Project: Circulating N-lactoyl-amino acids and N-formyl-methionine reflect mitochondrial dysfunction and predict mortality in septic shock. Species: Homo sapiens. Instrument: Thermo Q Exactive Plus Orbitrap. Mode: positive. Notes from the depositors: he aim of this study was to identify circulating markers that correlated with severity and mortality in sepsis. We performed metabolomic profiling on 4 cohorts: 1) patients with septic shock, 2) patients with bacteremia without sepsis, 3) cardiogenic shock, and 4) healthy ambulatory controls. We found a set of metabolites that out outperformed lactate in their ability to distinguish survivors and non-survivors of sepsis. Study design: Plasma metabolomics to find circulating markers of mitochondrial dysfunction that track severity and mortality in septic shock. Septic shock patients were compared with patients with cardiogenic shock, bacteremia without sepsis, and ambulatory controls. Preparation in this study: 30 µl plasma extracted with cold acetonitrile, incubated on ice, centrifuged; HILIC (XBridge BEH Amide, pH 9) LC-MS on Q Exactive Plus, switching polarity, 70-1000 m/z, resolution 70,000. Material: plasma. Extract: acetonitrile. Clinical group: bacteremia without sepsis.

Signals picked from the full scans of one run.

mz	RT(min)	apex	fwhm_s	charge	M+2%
88.112	3.51	2.9e4	26	-	-
128.143	3.51	2.9e4	5	-	-
603.293	3.53	2.2e5	5	1	-
621.303	3.53	1.6e5	5	1	-
638.330	3.53	5.4e4	8	-	-
150.113	3.56	4.8e5	6	-	-
126.066	3.56	2.4e5	6	-	-
102.128	3.56	1.5e5	8	-	-
581.309	3.56	4.9e4	6	-	-
452.603	3.56	2.8e4	9	-	-
163.042	3.58	3.0e5	9	1	-
298.115	3.58	1.8e5	9	1	-
158.118	3.58	1.4e5	9	-	-
579.293	3.58	1.3e5	5	-	-
154.072	3.58	1.2e5	9	-	-
258.170	3.58	1.1e5	13	-	-
597.303	3.58	8.9e4	5	-	-
133.032	3.58	7.4e4	9	-	-
192.069	3.58	5.7e4	13	-	-
611.053	3.58	4.7e4	23	-	-
207.049	3.58	2.9e4	6	-	-
85.076	3.58	2.9e4	30	-	-
112.051	3.60	2.4e5	8	-	-
227.175	3.60	2.2e5	6	1	-
192.105	3.60	1.7e5	8	-	-
197.129	3.60	9.2e4	9	-	-
111.092	3.60	6.0e4	50	-	-
303.171	3.60	4.2e4	6	-	-
112.112	3.60	3.9e4	10	-	-
589.302	3.60	3.8e4	6	-	-
101.060	3.60	3.7e4	31	-	-
185.067	3.60	2.9e4	6	-	-
245.150	3.62	2.3e5	5	-	-
271.227	3.62	4.6e4	18	-	-
71.037	3.62	4.1e4	18	-	-
587.287	3.62	3.6e4	10	-	-
346.039	3.62	3.4e4	20	-	-
167.092	3.62	3.2e4	9	-	-
117.066	3.62	3.1e4	26	-	-
182.067	3.62	2.9e4	6	-	-
432.311	3.64	3.9e5	5	1	-
414.300	3.64	3.8e5	6	1	-
219.076	3.64	3.6e5	16	1	-
478.197	3.64	3.4e5	9	1	-
547.305	3.64	3.0e5	5	-	-
509.335	3.64	2.7e5	6	-	-
464.192	3.64	1.4e5	6	-	-
147.065	3.64	1.1e5	13	-	-
312.547	3.64	6.2e4	15	-	-
449.337	3.64	6.1e4	4	-	-
111.044	3.64	5.8e4	15	-	-
713.567	3.64	4.4e4	20	-	-
313.545	3.64	4.0e4	10	-	-
169.086	3.64	2.8e4	16	-	-
499.057	3.66	9.7e5	16	-	-
393.050	3.66	9.5e5	18	-	-
179.041	3.66	9.0e5	19	-	-
442.060	3.66	6.6e5	16	-	-
450.048	3.66	4.8e5	19	-	-
389.056	3.66	4.6e5	18	-	-
553.059	3.66	4.1e5	18	-	-
243.134	3.66	3.6e5	9	1	-
91.054	3.66	3.6e5	5	-	-
344.041	3.66	2.6e5	18	-	-
495.062	3.66	2.6e5	15	-	-
555.056	3.66	2.5e5	14	-	-
79.006	3.66	2.5e5	16	-	-
79.450	3.66	2.4e5	18	-	-
550.062	3.66	2.2e5	21	-	-
148.043	3.66	2.1e5	6	-	-
660.063	3.66	2.0e5	15	-	-
605.062	3.66	1.9e5	25	1	101
289.041	3.66	1.7e5	18	-	-
556.054	3.66	1.6e5	14	1	26
445.054	3.66	1.6e5	16	-	-
447.051	3.66	1.5e5	15	-	-
120.011	3.66	1.4e5	25	-	-
452.045	3.66	1.2e5	18	-	-
79.672	3.66	1.2e5	13	-	-
78.784	3.66	1.2e5	15	-	-
337.051	3.66	1.1e5	14	-	-
873.075	3.66	1.1e5	18	-	-
341.045	3.66	1.1e5	18	-	-
285.006	3.66	1.1e5	6	-	-
656.069	3.66	9.6e4	16	-	-
283.008	3.66	9.2e4	7	-	-
419.552	3.66	8.6e4	14	-	-
128.046	3.66	8.4e4	14	-	-
723.052	3.66	8.1e4	19	-	-
157.072	3.66	8.0e4	11	-	-
311.548	3.66	6.6e4	18	-	-
715.091	3.66	6.3e4	15	-	-
630.421	3.66	6.2e4	6	-	-
365.550	3.66	6.1e4	14	-	-
141.999	3.66	5.8e4	10	-	-
714.566	3.66	5.2e4	13	-	-
647.307	3.66	5.0e4	11	-	-
364.552	3.66	4.7e4	13	-	-
383.331	3.66	4.6e4	5	-	-
79.894	3.66	4.4e4	16	-	-
552.559	3.66	4.3e4	20	-	-
119.126	3.66	4.3e4	21	-	-
712.567	3.66	4.3e4	10	-	-
206.067	3.66	4.2e4	32	-	-
870.079	3.66	4.2e4	19	-	-
421.549	3.66	4.1e4	11	-	-
194.070	3.66	4.1e4	20	-	-
83.049	3.66	4.0e4	19	-	-
715.115	3.66	4.0e4	6	-	-
332.243	3.66	3.4e4	14	-	-
399.041	3.66	3.4e4	14	-	-
416.556	3.66	3.2e4	14	-	-
301.139	3.66	3.2e4	7	-	-
367.547	3.66	3.0e4	10	-	-
819.072	3.66	3.0e4	20	-	-
711.569	3.66	3.0e4	18	-	-
551.561	3.66	3.0e4	16	-	-
286.044	3.66	2.7e4	19	-	-
177.044	3.68	9.5e5	19	-	-
285.047	3.68	7.8e5	19	-	-
497.060	3.68	7.3e5	15	-	-
501.054	3.68	7.2e5	15	-	-
84.044	3.68	5.8e5	5	-	-
707.076	3.68	5.6e5	24	1	-
552.060	3.68	5.3e5	16	-	-
395.047	3.68	5.3e5	19	-	-
248.092	3.68	5.2e5	5	1	-
283.050	3.68	4.9e5	19	-	-
287.044	3.68	4.6e5	19	-	-
319.165	3.68	4.4e5	7	1	-
129.066	3.68	4.3e5	6	-	-
554.057	3.68	4.2e5	16	-	-
247.108	3.68	3.6e5	5	-	-
100.051	3.68	3.5e5	10	-	-
147.076	3.68	3.3e5	5	-	-
503.051	3.68	3.3e5	16	-	-
79.228	3.68	3.2e5	18	-	-
158.154	3.68	3.2e5	5	-	-
721.055	3.68	3.1e5	24	-	-
114.055	3.68	3.0e5	14	1	-
199.083	3.68	2.8e5	11	-	-
551.062	3.68	2.8e5	18	-	-
181.038	3.68	2.8e5	19	-	-
136.076	3.68	2.1e5	5	-	-
339.048	3.68	2.1e5	18	-	-
658.066	3.68	1.6e5	26	-	-
397.044	3.68	1.6e5	19	-	-
266.116	3.68	1.5e5	7	-	-
232.043	3.68	1.5e5	24	-	-
124.039	3.68	1.4e5	18	-	-
230.046	3.68	1.2e5	21	-	-
874.074	3.68	1.2e5	29	1	59
505.048	3.68	1.2e5	15	-	-
101.071	3.68	1.2e5	54	-	-
609.055	3.68	1.1e5	15	-	-
662.060	3.68	1.1e5	27	-	-
603.065	3.68	1.1e5	15	1	-
98.060	3.68	1.1e5	13	-	-
418.553	3.68	1.0e5	16	-	-
158.081	3.68	1.0e5	15	-	-
417.555	3.68	9.9e4	13	-	-
102.055	3.68	9.8e4	22	-	-
171.076	3.68	9.5e4	5	-	-
872.076	3.68	9.2e4	24	-	-
100.039	3.68	8.9e4	15	-	-
190.098	3.68	8.0e4	5	-	-
88.063	3.68	7.2e4	21	-	-
234.041	3.68	7.2e4	19	-	-
664.058	3.68	6.7e4	18	-	-
420.550	3.68	6.6e4	16	-	-
871.078	3.68	6.6e4	15	-	-
207.113	3.68	6.3e4	7	-	-
392.050	3.68	6.1e4	15	-	-
92.057	3.68	6.0e4	4	-	-
449.047	3.68	5.7e4	14	-	-
366.549	3.68	5.6e4	13	-	-
323.171	3.68	5.4e4	16	-	-
500.053	3.68	5.2e4	11	-	-
105.090	3.68	5.2e4	24	-	-
310.550	3.68	4.8e4	14	-	-
443.057	3.68	4.6e4	18	-	-
316.096	3.68	4.6e4	6	-	-
715.128	3.68	4.3e4	18	-	-
394.047	3.68	4.1e4	15	-	-
720.019	3.68	4.0e4	20	-	-
981.078	3.68	3.9e4	14	-	-
95.024	3.68	3.7e4	37	-	-
548.065	3.68	3.7e4	18	-	-
343.041	3.68	3.6e4	19	-	-
498.056	3.68	3.6e4	13	-	-
153.066	3.68	3.6e4	19	-	-
183.035	3.68	3.6e4	16	-	-
502.051	3.68	3.4e4	11	-	-
291.038	3.68	3.2e4	14	-	-
601.068	3.68	3.1e4	18	-	-
253.216	3.68	2.9e4	10	-	-
144.066	3.70	4.8e5	14	1	-
127.050	3.70	4.7e5	10	1	12
181.072	3.70	2.4e5	11	-	-
76.039	3.70	2.3e5	12	-	-
